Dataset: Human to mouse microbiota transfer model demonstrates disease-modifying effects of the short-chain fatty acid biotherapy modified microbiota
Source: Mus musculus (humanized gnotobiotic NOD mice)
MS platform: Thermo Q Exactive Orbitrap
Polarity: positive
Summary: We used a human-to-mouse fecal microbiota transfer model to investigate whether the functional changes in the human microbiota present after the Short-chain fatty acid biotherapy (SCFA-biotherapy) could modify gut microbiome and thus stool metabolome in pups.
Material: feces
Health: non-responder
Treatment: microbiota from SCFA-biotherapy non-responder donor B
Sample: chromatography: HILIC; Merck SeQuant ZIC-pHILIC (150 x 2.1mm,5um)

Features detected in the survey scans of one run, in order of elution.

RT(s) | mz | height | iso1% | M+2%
592 | 411.135 | 1.2e6 | - | -
593 | 164.075 | 2.3e6 | - | -
593 | 209.129 | 1.9e6 | - | -
593 | 397.163 | 1.6e6 | - | -
593 | 439.174 | 1.3e6 | - | -
593 | 324.108 | 1.3e6 | - | -
594 | 294.120 | 4.1e6 | - | -
594 | 183.077 | 2.3e6 | - | -
594 | 209.093 | 1.5e6 | - | -
595 | 167.038 | 3.9e6 | - | -
595 | 129.105 | 2.9e6 | - | -
595 | 316.101 | 1.7e6 | - | -
595 | 307.141 | 1.5e6 | - | -
595 | 359.182 | 1.5e6 | - | -
595 | 381.132 | 1.4e6 | - | -
595 | 304.103 | 1.2e6 | - | -
596 | 277.117 | 4.9e6 | - | -
596 | 309.181 | 4.6e6 | - | -
596 | 309.107 | 3.3e6 | - | -
596 | 141.114 | 1.2e6 | - | -
597 | 276.108 | 4.7e6 | - | -
597 | 410.131 | 4.1e6 | - | -
597 | 392.183 | 2.4e6 | - | -
597 | 274.166 | 1.4e6 | - | -
597 | 193.098 | 1.3e6 | - | -
598 | 207.080 | 3.8e6 | - | -
598 | 426.224 | 3.4e6 | - | -
598 | 332.171 | 2.7e6 | - | -
598 | 414.139 | 2.7e6 | - | -
598 | 208.083 | 2.5e6 | - | -
598 | 295.158 | 2.1e6 | - | -
598 | 148.112 | 1.7e6 | - | -
598 | 269.137 | 1.5e6 | - | -
598 | 407.153 | 1.5e6 | - | -
598 | 257.125 | 1.3e6 | - | -
599 | 167.082 | 2.7e6 | - | -
599 | 206.066 | 2.4e6 | - | -
599 | 201.096 | 2.2e6 | - | -
599 | 322.150 | 1.6e6 | - | -
599 | 219.114 | 1.5e6 | - | -
599 | 389.124 | 1.3e6 | - | -
599 | 328.154 | 1.2e6 | - | -
600 | 175.123 | 4.0e6 | - | -
600 | 270.110 | 1.6e6 | - | -
601 | 358.163 | 3.0e6 | - | -
601 | 198.113 | 2.8e6 | - | -
601 | 239.140 | 2.6e6 | - | -
601 | 216.098 | 2.4e6 | - | -
601 | 565.157 | 1.9e6 | - | -
601 | 305.151 | 1.4e6 | - | -
601 | 452.178 | 1.2e6 | - | -
601 | 292.118 | 1.2e6 | - | -
601 | 406.150 | 4.6e6 | - | -
601 | 190.098 | 2.6e6 | - | -
601 | 229.144 | 2.3e6 | - | -
601 | 415.173 | 2.1e6 | - | -
601 | 266.175 | 1.9e6 | - | -
601 | 211.134 | 1.7e6 | - | -
602 | 381.166 | 2.7e6 | - | -
602 | 247.155 | 2.0e6 | - | -
602 | 199.108 | 1.7e6 | - | -
602 | 421.307 | 1.6e6 | - | -
602 | 285.145 | 1.6e6 | - | -
602 | 210.098 | 1.3e6 | - | -
603 | 127.039 | 3.1e6 | - | -
603 | 230.994 | 2.4e6 | - | -
603 | 252.976 | 1.3e6 | - | -
605 | 137.027 | 1.8e6 | - | -
605 | 395.182 | 1.6e6 | - | -
605 | 306.135 | 1.6e6 | - | -
605 | 278.139 | 1.3e6 | - | -
605 | 254.151 | 1.3e6 | - | -
605 | 263.102 | 1.2e6 | - | -
606 | 224.114 | 3.0e6 | - | -
606 | 147.065 | 2.6e6 | - | -
606 | 145.050 | 1.2e6 | - | -
606 | 201.107 | 1.2e6 | - | -
606 | 272.149 | 1.2e6 | - | -
607 | 260.150 | 5.7e6 | - | -
607 | 268.082 | 2.1e6 | - | -
607 | 195.087 | 1.8e6 | - | -
607 | 321.145 | 1.5e6 | - | -
608 | 243.087 | 6.0e6 | - | -
608 | 304.166 | 5.6e6 | - | -
608 | 200.129 | 4.6e6 | - | -
608 | 355.149 | 2.7e6 | - | -
608 | 282.099 | 2.5e6 | - | -
608 | 356.075 | 1.6e6 | - | -
608 | 279.171 | 1.6e6 | - | -
608 | 478.228 | 1.3e6 | - | -
609 | 370.150 | 1.4e6 | - | -
610 | 337.139 | 4.5e6 | - | -
611 | 281.112 | 5.3e6 | - | -
611 | 401.194 | 1.7e6 | - | -
611 | 114.055 | 1.6e6 | - | -
611 | 169.069 | 1.4e6 | - | -
611 | 314.160 | 5.5e6 | - | -
611 | 274.092 | 4.9e6 | - | -
611 | 159.028 | 3.3e6 | - | -
611 | 273.118 | 3.2e6 | - | -
611 | 541.340 | 3.1e6 | 45 | -
611 | 160.061 | 3.1e6 | - | -
611 | 364.138 | 1.9e6 | - | -
611 | 172.109 | 1.4e6 | - | -
612 | 114.066 | 3.9e6 | - | -
612 | 370.177 | 2.3e6 | - | -
612 | 226.119 | 2.2e6 | - | -
612 | 352.139 | 1.7e6 | - | -
612 | 142.050 | 1.6e6 | - | -
612 | 277.140 | 1.5e6 | - | -
612 | 242.124 | 1.3e6 | - | -
613 | 247.081 | 2.7e6 | - | -
613 | 229.102 | 2.5e6 | - | -
613 | 243.098 | 2.5e6 | - | -
613 | 371.182 | 1.8e6 | - | -
613 | 286.141 | 1.4e6 | - | -
613 | 205.071 | 1.3e6 | - | -
613 | 417.202 | 1.3e6 | - | -
613 | 233.066 | 1.3e6 | - | -
614 | 306.156 | 3.5e6 | - | -
614 | 340.140 | 1.5e6 | - | -
615 | 455.189 | 6.2e6 | 24 | -
615 | 222.088 | 4.7e6 | - | -
615 | 283.129 | 4.0e6 | - | -
615 | 312.108 | 3.6e6 | - | -
615 | 284.136 | 2.5e6 | - | -
615 | 383.145 | 1.2e6 | - | -
616 | 244.130 | 4.6e6 | - | -
616 | 348.129 | 1.3e6 | - | -
617 | 250.081 | 2.4e6 | - | -
618 | 178.062 | 3.6e6 | - | -
618 | 231.117 | 1.9e6 | - | -
618 | 238.094 | 1.7e6 | - | -
619 | 220.118 | 6.0e6 | - | -
619 | 218.093 | 4.0e6 | - | -
619 | 344.167 | 2.7e6 | - | -
619 | 93.055 | 1.4e6 | - | -
619 | 307.165 | 1.4e6 | - | -
619 | 397.162 | 1.2e6 | - | -
620 | 239.114 | 5.4e6 | - | -
620 | 173.079 | 2.4e6 | - | -
620 | 350.182 | 1.9e6 | - | -
620 | 263.064 | 1.7e6 | - | -
620 | 317.135 | 1.5e6 | - | -
620 | 184.109 | 1.3e6 | - | -
620 | 280.104 | 1.2e6 | - | -
621 | 151.097 | 2.6e6 | - | -
621 | 196.004 | 2.1e6 | - | -
621 | 199.072 | 1.8e6 | - | -
621 | 181.098 | 1.4e6 | - | -
621 | 215.092 | 1.4e6 | - | -
621 | 399.149 | 1.3e6 | - | -
621 | 309.145 | 4.1e6 | - | -
621 | 206.045 | 2.3e6 | - | -
621 | 218.049 | 2.0e6 | - | -
621 | 268.155 | 1.8e6 | - | -
621 | 209.129 | 1.6e6 | - | -
621 | 255.107 | 1.6e6 | - | -
621 | 133.086 | 1.5e6 | - | -
622 | 212.104 | 3.0e6 | - | -
622 | 406.171 | 2.2e6 | - | -
622 | 328.124 | 1.9e6 | - | -
622 | 291.119 | 1.9e6 | - | -
622 | 264.087 | 1.5e6 | - | -
622 | 392.182 | 1.4e6 | - | -
622 | 169.061 | 1.2e6 | - | -
622 | 414.163 | 1.2e6 | - | -
623 | 115.087 | 4.3e6 | - | -
623 | 294.096 | 3.0e6 | - | -
623 | 178.108 | 1.3e6 | - | -
623 | 382.149 | 1.3e6 | - | -
624 | 232.130 | 2.4e6 | - | -
624 | 306.182 | 1.4e6 | - | -
624 | 227.112 | 1.3e6 | - | -
625 | 447.217 | 1.8e6 | - | -
625 | 155.045 | 1.7e6 | - | -
625 | 305.117 | 1.3e6 | - | -
625 | 358.148 | 1.3e6 | - | -
626 | 243.656 | 1.9e6 | - | -
626 | 375.204 | 1.6e6 | - | -
626 | 379.150 | 1.2e6 | - | -
627 | 167.599 | 1.7e6 | - | -
628 | 398.144 | 4.7e6 | - | -
628 | 180.066 | 1.8e6 | - | -
628 | 413.155 | 1.3e6 | - | -
629 | 144.102 | 5.7e6 | - | -
629 | 329.148 | 3.1e6 | - | -
629 | 321.106 | 3.1e6 | - | -
629 | 401.168 | 2.0e6 | - | -
629 | 335.145 | 2.0e6 | - | -
629 | 215.140 | 1.7e6 | - | -
630 | 341.169 | 5.7e6 | - | -
630 | 162.113 | 4.8e6 | - | -
630 | 188.103 | 4.1e6 | - | -
630 | 467.251 | 3.9e6 | - | -
630 | 323.124 | 3.8e6 | - | -
630 | 130.050 | 2.6e6 | - | -
630 | 223.108 | 2.4e6 | - | -
630 | 203.056 | 1.9e6 | - | -
630 | 179.107 | 1.6e6 | - | -
630 | 294.135 | 1.6e6 | - | -
630 | 358.112 | 1.5e6 | - | -
630 | 317.171 | 1.5e6 | - | -
630 | 128.954 | 1.2e6 | - | -
630 | 370.162 | 2.9e6 | - | -
630 | 399.208 | 1.6e6 | - | -
630 | 289.117 | 1.2e6 | - | -
630 | 250.072 | 1.2e6 | - | -
631 | 303.155 | 2.6e6 | - | -
631 | 370.207 | 2.1e6 | - | -
631 | 189.124 | 1.3e6 | - | -
631 | 196.601 | 1.3e6 | - | -
632 | 316.170 | 5.7e6 | - | -
632 | 280.118 | 4.0e6 | - | -
632 | 356.148 | 1.5e6 | - | -
632 | 323.144 | 1.4e6 | - | -
633 | 86.096 | 4.5e6 | - | -
633 | 204.124 | 2.1e6 | - | -
633 | 243.134 | 1.8e6 | - | -
633 | 92.110 | 1.7e6 | - | -
633 | 179.082 | 1.5e6 | - | -
633 | 219.134 | 1.5e6 | - | -
633 | 142.086 | 1.3e6 | - | -
633 | 486.304 | 1.2e6 | - | -
634 | 213.078 | 3.9e6 | - | -
634 | 236.103 | 3.2e6 | - | -
634 | 141.048 | 2.1e6 | - | -
634 | 263.132 | 1.6e6 | - | -
634 | 349.179 | 1.3e6 | - | -
635 | 295.129 | 5.7e6 | - | -
635 | 251.103 | 5.3e6 | - | -
635 | 331.150 | 2.7e6 | - | -
635 | 456.208 | 2.1e6 | - | -
635 | 483.247 | 1.6e6 | - | -
635 | 354.207 | 1.6e6 | - | -
635 | 334.150 | 1.4e6 | - | -
635 | 410.201 | 1.4e6 | - | -
635 | 132.066 | 1.4e6 | - | -
635 | 369.131 | 1.3e6 | - | -
635 | 220.083 | 1.2e6 | - | -
636 | 146.081 | 2.7e6 | - | -
636 | 206.066 | 2.2e6 | - | -
636 | 141.083 | 1.6e6 | - | -
636 | 391.187 | 1.5e6 | - | -
637 | 141.055 | 3.5e6 | - | -
637 | 146.072 | 2.4e6 | - | -
637 | 206.082 | 1.4e6 | - | -
637 | 372.075 | 1.4e6 | - | -
637 | 193.142 | 1.2e6 | - | -
638 | 449.233 | 5.2e6 | - | -
638 | 310.129 | 3.5e6 | - | -
638 | 142.063 | 3.1e6 | - | -
638 | 197.093 | 2.7e6 | - | -
638 | 129.055 | 2.5e6 | - | -
638 | 170.093 | 1.3e6 | - | -
639 | 348.178 | 6.0e6 | - | -
639 | 210.088 | 4.6e6 | - | -
639 | 340.761 | 3.8e6 | - | -
639 | 156.077 | 2.9e6 | - | -
639 | 211.118 | 2.8e6 | - | -
639 | 318.118 | 1.8e6 | - | -
639 | 238.129 | 1.7e6 | - | -
639 | 226.071 | 1.5e6 | - | -
639 | 279.108 | 1.3e6 | - | -
640 | 189.088 | 4.2e6 | - | -
640 | 324.129 | 4.2e6 | - | -
640 | 355.223 | 2.9e6 | - | -
640 | 231.098 | 2.2e6 | - | -
640 | 359.157 | 1.8e6 | - | -
640 | 164.071 | 1.7e6 | - | -
640 | 358.150 | 1.5e6 | - | -
640 | 395.181 | 1.3e6 | - | -
640 | 95.060 | 1.2e6 | - | -
640 | 175.108 | 1.2e6 | - | -
640 | 224.129 | 2.4e6 | - | -
640 | 250.144 | 2.0e6 | - | -
640 | 328.102 | 1.7e6 | - | -
640 | 437.240 | 1.6e6 | - | -
641 | 227.139 | 5.7e6 | - | -
641 | 164.092 | 5.4e6 | - | -
641 | 246.145 | 3.1e6 | - | -
642 | 392.155 | 3.8e6 | - | -
642 | 233.100 | 3.5e6 | - | -
642 | 333.133 | 2.7e6 | - | -
642 | 221.093 | 2.5e6 | - | -
642 | 280.093 | 1.4e6 | - | -
642 | 225.077 | 1.2e6 | - | -
643 | 159.077 | 4.4e6 | - | -
643 | 217.098 | 2.9e6 | - | -
643 | 210.113 | 2.1e6 | - | -
644 | 162.076 | 6.0e6 | - | -
644 | 240.087 | 5.0e6 | - | -
644 | 468.149 | 1.5e6 | - | -
644 | 316.152 | 1.4e6 | - | -
644 | 199.080 | 1.4e6 | - | -
644 | 186.087 | 1.4e6 | - | -
644 | 356.132 | 1.2e6 | - | -
645 | 368.133 | 4.0e6 | - | -
645 | 255.098 | 2.9e6 | - | -
645 | 291.156 | 2.1e6 | - | -
645 | 303.105 | 1.3e6 | - | -
645 | 241.082 | 1.2e6 | - | -
645 | 255.086 | 1.2e6 | - | -
646 | 508.143 | 3.5e6 | - | -
646 | 148.039 | 2.3e6 | - | -
646 | 352.158 | 1.2e6 | - | -
647 | 208.034 | 5.4e6 | - | -
647 | 300.120 | 3.4e6 | - | -
647 | 137.052 | 1.4e6 | - | -
647 | 271.069 | 1.4e6 | - | -
647 | 208.145 | 1.3e6 | - | -
648 | 252.025 | 5.3e6 | - | -
648 | 244.129 | 4.7e6 | - | -
648 | 415.114 | 3.7e6 | - | -
648 | 329.134 | 2.4e6 | - | -
648 | 246.017 | 2.2e6 | - | -
648 | 188.129 | 2.2e6 | - | -
648 | 217.108 | 2.0e6 | - | -
648 | 208.140 | 1.8e6 | - | -
648 | 233.113 | 1.7e6 | - | -
648 | 192.066 | 1.3e6 | - | -
648 | 250.094 | 1.3e6 | - | -
649 | 167.082 | 4.5e6 | - | -
649 | 116.050 | 2.3e6 | - | -
649 | 190.098 | 1.5e6 | - | -
649 | 190.059 | 1.5e6 | - | -
649 | 252.160 | 1.4e6 | - | -
649 | 190.042 | 1.4e6 | - | -
649 | 451.135 | 1.2e6 | - | -
649 | 453.235 | 5.4e6 | - | -
649 | 498.124 | 4.0e6 | 34 | -
649 | 373.160 | 3.5e6 | - | -
649 | 275.144 | 3.4e6 | - | -
649 | 452.177 | 2.4e6 | - | -
649 | 396.185 | 2.1e6 | - | -
649 | 92.049 | 1.4e6 | - | -
649 | 425.192 | 1.3e6 | - | -
649 | 390.203 | 1.2e6 | - | -
650 | 227.128 | 4.1e6 | - | -
650 | 361.169 | 3.9e6 | - | -
650 | 234.088 | 2.2e6 | - | -
650 | 219.106 | 1.7e6 | - | -
650 | 537.170 | 1.3e6 | - | -
650 | 193.142 | 1.3e6 | - | -
651 | 187.058 | 2.8e6 | - | -
651 | 459.078 | 2.0e6 | - | -
651 | 338.123 | 1.6e6 | - | -
652 | 134.060 | 3.1e6 | - | -
652 | 144.045 | 2.6e6 | - | -
652 | 214.071 | 2.6e6 | - | -
652 | 310.150 | 2.2e6 | - | -
652 | 232.082 | 2.0e6 | - | -
652 | 333.115 | 1.6e6 | - | -
652 | 162.041 | 1.3e6 | - | -
652 | 253.070 | 1.3e6 | - | -
653 | 184.109 | 3.7e6 | - | -
653 | 222.088 | 2.3e6 | - | -
653 | 298.091 | 2.3e6 | - | -
653 | 208.118 | 2.2e6 | - | -
653 | 208.023 | 1.7e6 | - | -
653 | 211.108 | 1.4e6 | - | -
653 | 454.238 | 1.4e6 | - | -
653 | 225.123 | 1.3e6 | - | -
653 | 360.130 | 1.3e6 | - | -
653 | 317.085 | 1.3e6 | - | -
654 | 342.156 | 6.1e6 | - | -
654 | 334.176 | 5.5e6 | 29 | -
654 | 202.119 | 4.2e6 | - | -
654 | 302.122 | 1.7e6 | - | -
654 | 299.160 | 1.6e6 | - | -
654 | 318.118 | 1.4e6 | - | -
655 | 367.150 | 2.7e6 | - | -
655 | 266.089 | 2.5e6 | - | -
655 | 454.193 | 1.9e6 | - | -
655 | 182.093 | 1.7e6 | - | -
655 | 200.129 | 1.4e6 | - | -
655 | 293.113 | 1.3e6 | - | -
656 | 175.079 | 3.0e6 | - | -
656 | 349.152 | 2.4e6 | - | -
656 | 324.110 | 2.1e6 | - | -
656 | 257.124 | 2.0e6 | - | -
656 | 225.098 | 1.9e6 | - | -
656 | 292.073 | 1.5e6 | - | -
656 | 566.159 | 1.3e6 | - | -
656 | 308.123 | 1.2e6 | - | -
657 | 217.119 | 6.1e6 | - | -
657 | 295.142 | 5.8e6 | - | -
657 | 214.108 | 5.0e6 | - | -
657 | 244.155 | 2.2e6 | - | -
657 | 260.103 | 1.8e6 | - | -
657 | 159.063 | 1.7e6 | - | -
657 | 320.134 | 1.5e6 | - | -
657 | 200.103 | 1.4e6 | - | -
657 | 356.133 | 1.3e6 | - | -
658 | 271.081 | 3.8e6 | - | -
658 | 282.133 | 3.6e6 | - | -
658 | 278.113 | 2.0e6 | - | -
658 | 290.087 | 1.6e6 | - | -
658 | 179.107 | 1.6e6 | - | -
658 | 214.091 | 1.4e6 | - | -
